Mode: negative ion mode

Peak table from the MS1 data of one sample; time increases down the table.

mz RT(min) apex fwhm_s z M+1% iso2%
490.090 6.89 1.3e1 6 - - -
169.881 6.90 5.1e0 7 - - -
142.949 6.94 3.0e0 4 - - -
105.938 6.95 3.0e0 5 - - -
190.925 6.97 8.1e0 3 - - -
206.913 6.98 6.1e0 5 - - -
115.922 7.00 2.7e1 5 - - -
134.988 7.00 1.5e1 6 - - -
206.974 7.01 2.1e1 5 - - -
146.935 7.01 1.9e1 6 - - -
215.864 7.01 6.1e0 4 - - -
128.929 7.01 5.1e0 5 - - -
178.846 7.02 5.1e0 4 - - -
218.863 7.04 1.1e1 4 - - -
112.986 7.05 6.1e0 2 - - -
175.878 7.05 3.0e0 4 - - -
100.931 7.06 2.2e1 13 - - -
206.970 7.08 2.4e1 6 - - -
173.873 7.09 1.5e1 3 - - -
183.017 7.09 1.0e1 3 - - -
125.906 7.09 5.0e0 4 - - -
127.870 7.10 1.4e1 6 - - -
134.893 7.10 1.0e1 4 - - -
205.832 7.10 4.1e0 4 - - -
135.900 7.12 9.5e0 6 - - -
134.985 7.12 8.7e0 4 - - -
853.445 7.12 5.1e0 8 - - -
102.949 7.13 3.1e1 19 - - -
103.923 7.13 1.4e1 4 - - -
125.929 7.13 1.1e1 4 - - -
145.932 7.14 1.6e1 9 - - -
103.919 7.15 1.3e1 4 - - -
134.990 7.15 1.0e1 5 - - -
146.938 7.16 1.8e1 8 - - -
127.873 7.16 1.1e1 7 - - -
123.903 7.17 1.0e1 4 - - -
101.937 7.18 6.1e0 6 - - -
235.922 7.19 5.1e0 4 - - -
217.865 7.20 1.0e1 6 - - -
134.979 7.20 7.1e0 4 - - -
162.834 7.20 7.1e0 6 - - -
128.926 7.21 3.0e0 5 - - -
125.932 7.21 8.1e0 4 - - -
173.869 7.25 1.7e1 4 - - -
134.896 7.25 8.1e0 5 - - -
118.932 7.26 6.1e0 4 - - -
123.906 7.27 7.1e0 6 - - -
218.869 7.28 1.1e1 4 - - -
125.876 7.33 2.9e1 10 - - -
114.946 7.33 5.1e0 3 - - -
173.870 7.34 1.4e1 4 - - -
134.989 7.36 1.1e1 11 - - -
144.917 7.36 7.5e0 3 - - -
137.008 7.37 3.6e1 16 - - -
178.976 7.37 1.0e1 4 - - -
476.093 7.38 1.3e1 4 - - -
112.984 7.38 6.1e0 4 - - -
160.843 7.39 5.1e0 6 - - -
162.988 7.40 1.0e1 6 - - -
585.330 7.40 4.1e0 5 - - -
146.940 7.41 1.8e1 17 - - -
391.109 7.41 7.1e0 4 - - -
103.921 7.42 1.8e1 8 - - -
134.984 7.43 6.1e0 3 - - -
157.863 7.44 7.1e0 4 - - -
242.176 7.45 1.8e1 3 - - -
127.873 7.46 1.8e1 5 - - -
199.862 7.46 5.8e0 6 - - -
118.995 7.48 9.1e0 6 - - -
100.933 7.48 2.6e1 36 - - -
125.931 7.48 8.1e0 5 - - -
577.072 7.49 7.1e0 4 - - -
178.977 7.50 9.2e0 5 - - -
503.075 7.50 5.1e0 2 - - -
123.909 7.51 5.1e0 5 - - -
143.106 7.52 5.1e0 4 - - -
103.922 7.53 1.7e1 7 - - -
199.846 7.53 6.3e0 4 - - -
187.978 7.54 4.1e0 4 - - -
114.933 7.55 1.1e1 10 - - -
162.987 7.55 1.0e1 4 - - -
174.881 7.56 1.3e1 5 - - -
134.893 7.57 1.3e1 15 - - -
187.852 7.57 7.1e0 6 - - -
127.872 7.59 1.4e1 7 - - -
118.994 7.60 1.0e1 4 - - -
162.982 7.61 1.7e1 8 - - -
103.923 7.61 1.5e1 3 - - -
174.868 7.62 9.1e0 3 - - -
127.942 7.62 3.0e0 3 - - -
183.017 7.64 9.6e0 4 - - -
103.920 7.68 2.1e1 9 - - -
146.937 7.68 1.7e1 5 - - -
218.869 7.68 1.2e1 5 - - -
127.868 7.69 1.4e1 6 - - -
144.921 7.70 1.0e1 8 - - -
101.942 7.70 7.7e0 3 - - -
206.965 7.71 1.8e1 6 - - -
117.928 7.72 2.0e1 11 - - -
173.874 7.72 1.6e1 5 - - -
217.863 7.72 1.2e1 13 - - -
172.864 7.72 9.0e0 5 - - -
122.900 7.72 5.9e0 6 - - -
123.897 7.73 5.1e0 6 - - -
126.875 7.75 4.2e0 4 - - -
112.984 7.77 8.1e0 3 - - -
207.843 7.77 7.1e0 5 - - -
173.877 7.78 1.2e1 4 - - -
187.854 7.79 7.6e0 8 - - -
263.865 7.79 7.0e0 6 - - -
206.971 7.81 1.7e1 4 - - -
123.897 7.81 7.4e0 2 - - -
103.918 7.82 1.4e1 4 - - -
215.875 7.82 7.1e0 5 - - -
262.855 7.83 1.0e1 4 - - -
378.773 7.83 5.1e0 4 - - -
162.986 7.85 1.4e1 9 - - -
517.105 7.85 1.2e1 5 - - -
145.941 7.86 7.8e0 8 - - -
136.876 7.87 9.1e0 5 - - -
163.856 7.87 6.2e0 5 - - -
134.984 7.88 7.6e0 5 - - -
162.843 7.88 7.3e0 4 - - -
101.937 7.88 7.1e0 4 - - -
207.838 7.88 6.1e0 5 - - -
134.897 7.89 9.1e0 4 - - -
272.789 7.89 6.1e0 4 - - -
126.880 7.89 3.0e0 6 - - -
100.932 7.90 1.8e1 9 - - -
531.274 7.90 1.5e1 5 - - -
125.873 7.91 2.2e1 17 - - -
174.879 7.91 1.5e1 7 - - -
125.929 7.91 1.0e1 15 - - -
352.854 7.91 7.1e0 3 - - -
180.896 7.91 6.5e0 2 - - -
137.009 7.92 3.5e1 26 - - -
206.970 7.92 1.4e1 3 - - -
127.869 7.92 1.3e1 7 - - -
136.902 7.92 9.1e0 4 - - -
165.905 7.93 5.1e0 4 - - -
115.920 7.95 3.4e1 46 - - -
215.867 7.95 7.1e0 3 - - -
178.976 7.96 1.2e1 4 - - -
173.873 7.97 2.1e1 3 - - -
122.895 7.97 1.2e1 5 - - -
125.935 7.97 8.1e0 5 - - -
476.102 7.99 1.7e1 5 - - -
114.937 7.99 1.0e1 3 - - -
102.950 8.00 3.2e1 18 - - -
125.877 8.00 2.8e1 5 - - -
517.105 8.00 2.3e1 7 - - -
103.924 8.00 1.5e1 4 - - -
490.115 8.01 4.1e0 6 - - -
534.106 8.02 2.5e1 12 - - -
174.875 8.02 1.8e1 9 - - -
118.994 8.02 9.1e0 3 - - -
183.013 8.03 1.5e1 8 - - -
927.352 8.03 8.1e0 4 - - -
173.869 8.03 1.1e1 6 - - -
263.856 8.03 5.1e0 5 - - -
206.976 8.05 2.1e1 7 - - -
100.931 8.06 2.4e1 12 - - -
145.930 8.06 1.5e1 6 - - -
134.864 8.07 3.0e0 4 - - -
125.875 8.08 2.5e1 9 - - -
118.990 8.08 9.7e0 5 - - -
137.008 8.09 3.1e1 5 - - -
136.902 8.09 8.1e0 4 - - -
170.832 8.09 4.1e0 4 - - -
476.094 8.10 1.0e1 3 - - -
135.899 8.10 9.1e0 7 - - -
505.164 8.10 5.1e0 7 - - -
122.893 8.10 4.1e0 5 - - -
173.873 8.11 1.7e1 4 - - -
215.872 8.11 7.1e0 4 - - -
134.892 8.12 1.7e1 13 - - -
517.093 8.12 9.1e0 4 - - -
157.870 8.12 5.1e0 4 - - -
205.841 8.13 7.1e0 4 - - -
134.987 8.14 9.1e0 5 - - -
153.872 8.14 5.1e0 9 - - -
218.871 8.14 1.0e1 6 - - -
927.408 8.14 5.1e0 4 - - -
127.873 8.15 1.9e1 5 - - -
178.969 8.15 7.1e0 6 - - -
146.938 8.16 1.9e1 12 - - -
183.014 8.17 1.3e1 4 - - -
129.863 8.18 5.1e0 4 - - -
100.937 8.19 1.8e1 5 - - -
565.098 8.19 4.1e0 7 - - -
183.008 8.20 9.1e0 4 - - -
127.870 8.21 1.5e1 6 - - -
134.895 8.22 1.4e1 4 - - -
262.863 8.22 1.2e1 5 - - -
145.930 8.23 1.3e1 5 - - -
172.865 8.23 1.2e1 3 - - -
101.939 8.23 8.8e0 8 - - -
216.849 8.23 6.3e0 4 - - -
125.876 8.24 2.8e1 9 - - -
114.941 8.24 1.6e1 4 - - -
134.989 8.24 1.2e1 4 - - -
168.837 8.24 5.1e0 5 - - -
128.926 8.25 6.6e0 6 - - -
117.928 8.25 2.2e1 8 - - -
255.869 8.25 3.0e0 4 - - -
563.103 8.26 2.9e1 5 - - -
217.861 8.26 1.1e1 4 - - -
469.771 8.26 1.0e1 4 - - -
160.843 8.26 1.0e1 5 - - -
125.931 8.26 9.4e0 6 - - -
189.863 8.26 8.1e0 4 - - -
147.895 8.27 4.1e0 2 - - -
141.869 8.27 3.0e0 6 - - -
178.980 8.28 8.4e0 5 - - -
183.013 8.29 1.4e1 5 - - -
100.935 8.30 1.9e1 5 - - -
112.985 8.30 8.1e0 6 - - -
122.893 8.30 8.0e0 7 - - -
182.892 8.32 3.0e0 4 - - -
153.865 8.33 5.1e0 3 - - -
103.924 8.35 1.4e1 6 - - -
102.951 8.36 2.7e1 3 - - -
272.787 8.36 1.0e1 11 - - -
117.931 8.37 2.1e1 3 - - -
127.871 8.37 1.6e1 6 - - -
146.938 8.38 1.7e1 5 - - -
114.937 8.39 1.2e1 4 - - -
352.855 8.40 7.1e0 4 - - -
141.873 8.40 5.1e0 5 - - -
100.932 8.41 2.5e1 9 - - -
178.983 8.41 1.2e1 7 - - -
511.245 8.41 8.7e0 4 - - -
197.811 8.41 8.1e0 4 - - -
174.876 8.41 2.3e1 3 - - -
183.017 8.41 1.7e1 9 - - -
145.930 8.41 1.7e1 3 - - -
102.949 8.42 3.5e1 12 - - -
118.994 8.42 7.7e0 9 - - -
123.903 8.43 1.0e1 2 - - -
157.876 8.44 6.1e0 5 - - -
117.928 8.46 2.4e1 14 - - -
180.856 8.46 4.1e0 3 - - -
127.872 8.47 1.6e1 8 - - -
143.986 8.47 4.1e0 8 - - -
457.795 8.47 3.0e0 4 - - -
125.873 8.49 3.4e1 9 - - -
134.900 8.49 1.3e1 7 - - -
159.872 8.50 7.1e0 7 - - -
135.895 8.51 8.1e0 3 - - -
604.110 8.51 6.1e0 2 - - -
127.939 8.51 3.7e0 6 - - -
125.931 8.52 1.5e1 4 - - -
114.934 8.52 8.1e0 4 - - -
225.893 8.52 6.1e0 6 - - -
206.974 8.54 2.1e1 10 - - -
128.929 8.54 5.1e0 6 - - -
118.994 8.55 9.9e0 5 - - -
101.944 8.56 9.1e0 7 - - -
289.785 8.56 3.0e0 5 - - -
137.006 8.57 2.7e1 3 - - -
162.899 8.57 4.1e0 6 - - -
162.982 8.58 1.2e1 5 - - -
218.868 8.60 1.5e1 6 - - -
151.887 8.60 4.1e0 5 - - -
125.874 8.61 2.6e1 5 - - -
187.850 8.61 1.0e1 4 - - -
118.991 8.61 9.1e0 8 - - -
125.930 8.63 1.2e1 5 - - -
199.852 8.63 9.1e0 5 - - -
112.981 8.63 8.1e0 5 - - -
170.875 8.63 4.1e0 5 - - -
172.871 8.64 9.9e0 5 - - -
114.939 8.65 1.4e1 5 - - -
162.986 8.65 1.0e1 5 - - -
188.850 8.65 6.1e0 3 - - -
103.920 8.66 2.3e1 3 - - -
134.986 8.66 1.2e1 12 - - -
197.802 8.67 5.1e0 3 - - -
105.936 8.68 3.0e0 6 - - -
100.933 8.68 2.9e1 21 - - -
134.893 8.68 1.6e1 9 - - -
170.831 8.68 1.0e1 4 - - -
205.847 8.68 7.1e0 4 - - -
141.875 8.68 7.1e0 5 - - -
144.923 8.69 1.8e1 7 - - -
648.157 8.69 4.1e0 5 - - -
146.935 8.71 1.2e1 5 - - -
173.871 8.73 1.5e1 10 - - -
178.977 8.73 1.2e1 8 - - -
170.835 8.73 1.0e1 2 - - -
187.979 8.73 5.1e0 4 - - -
199.851 8.74 9.6e0 4 - - -
190.921 8.74 9.1e0 6 - - -
101.943 8.74 8.7e0 4 - - -
144.890 8.74 7.1e0 4 - - -
125.933 8.75 1.5e1 6 - - -
129.933 8.75 6.1e0 3 - - -
137.010 8.76 3.4e1 15 - - -
117.928 8.76 2.5e1 10 - - -
123.904 8.76 1.0e1 4 - - -
145.931 8.77 1.6e1 14 - - -
205.865 8.77 3.0e0 6 - - -
101.933 8.78 8.1e0 4 - - -
272.794 8.78 7.1e0 4 - - -
112.986 8.78 6.1e0 6 - - -
615.670 8.78 4.1e0 3 - - -
134.898 8.80 2.1e1 5 - - -
118.992 8.80 7.1e0 10 - - -
122.891 8.81 5.1e0 9 - - -
102.951 8.82 2.8e1 4 - - -
114.934 8.82 1.1e1 4 - - -
125.929 8.83 1.2e1 6 - - -
339.203 8.85 5.8e0 6 - - -
127.871 8.85 1.8e1 13 - - -
125.923 8.85 1.3e1 4 - - -
170.829 8.85 7.9e0 5 - - -
368.977 8.85 6.1e0 3 - - -
137.008 8.86 2.9e1 9 - - -
134.984 8.86 1.2e1 5 - - -
135.901 8.86 1.1e1 8 - - -
215.878 8.86 7.1e0 4 - - -
112.991 8.86 6.9e0 5 - - -
102.945 8.87 2.5e1 4 - - -
160.842 8.87 1.1e1 5 - - -
112.985 8.87 7.1e0 8 - - -
146.939 8.88 2.1e1 8 - - -
206.975 8.88 1.8e1 25 - - -
162.841 8.88 1.2e1 7 - - -
123.906 8.88 7.1e0 3 - - -
104.931 8.88 4.1e0 8 - - -
208.838 8.88 4.1e0 4 - - -
125.874 8.89 3.2e1 17 - - -
173.870 8.90 1.2e1 7 - - -
145.935 8.92 1.3e1 4 - - -
183.017 8.92 1.0e1 5 - - -
114.935 8.93 1.2e1 9 - - -
161.862 8.93 9.4e0 5 - - -
170.841 8.93 5.2e0 3 - - -
122.896 8.93 5.0e0 5 - - -
117.931 8.95 2.1e1 6 - - -
137.013 8.96 3.6e1 4 - - -
520.070 8.96 2.0e1 4 - - -
101.942 8.96 1.3e1 9 - - -
160.849 8.96 6.1e0 4 - - -
928.245 8.98 9.1e0 5 - - -
647.019 8.99 2.3e1 8 - - -
144.923 8.99 1.9e1 14 - - -
122.890 8.99 9.1e0 4 - - -
532.093 9.00 2.3e1 4 - - -
510.032 9.00 2.2e1 6 - - -
676.023 9.00 2.1e1 5 - - -
145.934 9.00 1.0e1 3 - - -
127.872 9.01 1.3e1 3 - - -
123.903 9.01 8.6e0 10 - - -
129.869 9.01 7.1e0 4 - - -
117.928 9.02 2.4e1 10 - - -
631.012 9.02 5.1e0 7 - - -
147.891 9.02 4.1e0 4 - - -
556.018 9.03 1.6e1 4 - - -
118.926 9.03 1.3e1 7 - - -
502.092 9.03 8.1e0 3 - - -
183.009 9.05 6.5e0 3 - - -
190.930 9.06 7.1e0 7 - - -
135.909 9.07 1.1e1 5 - - -
197.813 9.07 7.3e0 9 - - -
221.154 9.08 2.3e1 4 - - -
162.986 9.08 1.3e1 4 - - -
262.858 9.08 1.0e1 10 - - -
145.929 9.09 1.8e1 11 - - -
206.970 9.09 1.5e1 6 - - -
114.932 9.09 1.0e1 3 - - -
162.978 9.10 9.9e0 5 - - -
170.835 9.10 5.1e0 6 - - -
512.033 9.11 1.0e1 5 - - -
171.870 9.11 6.1e0 5 - - -
137.009 9.12 3.6e1 32 - - -
160.846 9.12 9.1e0 4 - - -
172.833 9.12 8.6e0 2 - - -
293.177 9.12 2.5e1 5 - - -
197.803 9.12 5.1e0 5 - - -
112.992 9.12 4.1e0 3 - - -
152.896 9.12 3.0e0 4 - - -
103.923 9.13 1.5e1 8 - - -
118.992 9.13 1.0e1 3 - - -
141.876 9.13 7.1e0 4 - - -
510.039 9.14 1.1e1 5 - - -
159.860 9.14 4.1e0 3 - - -
136.901 9.15 1.1e1 4 - - -
102.949 9.16 3.0e1 12 - - -
178.973 9.16 1.1e1 4 - - -
129.867 9.16 5.1e0 4 - - -
262.866 9.17 1.0e1 6 - - -
172.878 9.17 8.8e0 4 - - -
648.331 9.17 6.1e0 4 - - -
168.983 9.18 4.1e0 6 - - -
531.099 9.18 3.1e1 5 - - -
125.930 9.18 1.6e1 4 - - -
199.846 9.18 1.2e1 5 - - -
520.060 9.18 1.1e1 3 - - -
236.104 9.19 2.2e1 6 - - -
